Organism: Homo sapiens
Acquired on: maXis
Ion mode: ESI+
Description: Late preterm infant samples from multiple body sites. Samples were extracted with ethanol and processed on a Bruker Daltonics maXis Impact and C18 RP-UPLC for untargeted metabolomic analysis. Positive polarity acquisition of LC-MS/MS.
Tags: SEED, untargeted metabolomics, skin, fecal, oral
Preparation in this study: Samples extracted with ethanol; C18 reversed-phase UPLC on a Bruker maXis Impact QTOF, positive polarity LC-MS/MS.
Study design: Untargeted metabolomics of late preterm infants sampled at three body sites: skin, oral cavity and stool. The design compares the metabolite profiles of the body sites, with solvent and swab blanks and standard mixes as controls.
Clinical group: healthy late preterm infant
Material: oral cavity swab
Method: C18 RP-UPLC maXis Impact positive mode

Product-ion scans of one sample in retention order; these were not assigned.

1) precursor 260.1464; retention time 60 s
m/z 118.047 | 18%; 125.096 | 12%; 127.052 | 17%; 144.063 | 14%; 162.080 | 13%; 171.086 | 100%; 180.092 | 67%; 199.063 | 21%; 217.075 | 52%; 235.084 | 11%

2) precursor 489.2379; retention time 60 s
m/z 143.107 | 7%; 171.087 | 11%; 180.092 | 7%; 187.028 | 11%; 205.039 | 28%; 215.036 | 8%; 217.075 | 22%; 311.118 | 20%; 329.127 | 100%; 330.130 | 14%

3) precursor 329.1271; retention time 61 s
m/z 105.035 | 32%; 149.060 | 100%; 150.064 | 6%; 179.060 | 6%; 187.029 | 10%; 199.064 | 7%; 205.037 | 6%; 217.075 | 23%; 223.049 | 4%; 235.090 | 4%

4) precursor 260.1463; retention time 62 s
m/z 118.047 | 41%; 125.097 | 61%; 143.107 | 39%; 144.064 | 22%; 144.994 | 42%; 163.005 | 27%; 171.087 | 100%; 180.091 | 53%; 199.064 | 21%; 217.075 | 48%

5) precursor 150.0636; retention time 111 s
m/z 77.041 | 28%; 95.050 | 41%; 96.055 | 7%; 105.034 | 100%; 106.038 | 10%; 109.054 | 5%

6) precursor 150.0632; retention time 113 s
m/z 77.040 | 16%; 95.050 | 36%; 105.036 | 100%; 106.039 | 8%; 122.020 | 5%

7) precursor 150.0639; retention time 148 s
m/z 77.041 | 25%; 95.050 | 49%; 105.036 | 100%; 106.036 | 5%

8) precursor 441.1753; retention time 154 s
m/z 137.060 | 3%; 185.043 | 5%; 203.050 | 1%; 204.077 | 3%; 229.075 | 2%; 233.080 | 10%; 243.094 | 1%; 259.081 | 4%; 279.122 | 3%; 441.176 | 100%

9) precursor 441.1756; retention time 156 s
m/z 185.044 | 9%; 204.082 | 5%; 233.078 | 11%; 279.095 | 3%; 371.074 | 5%; 441.176 | 100%

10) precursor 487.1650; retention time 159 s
m/z 146.071 | 1%; 209.080 | 40%; 210.082 | 3%; 226.027 | 3%; 241.142 | 2%; 251.127 | 2%; 261.065 | 1%; 301.075 | 100%; 302.079 | 18%; 303.072 | 5%

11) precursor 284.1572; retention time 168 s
m/z 109.065 | 8%; 111.082 | 7%; 135.080 | 8%; 153.056 | 24%; 167.071 | 8%; 172.061 | 7%; 265.143 | 100%; 266.146 | 20%; 267.169 | 8%; 284.158 | 34%

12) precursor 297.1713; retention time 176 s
m/z 105.033 | 5%; 150.104 | 5%; 161.097 | 5%; 197.011 | 8%; 215.026 | 13%; 233.169 | 8%; 261.165 | 12%; 262.163 | 4%; 279.162 | 9%; 297.171 | 100%
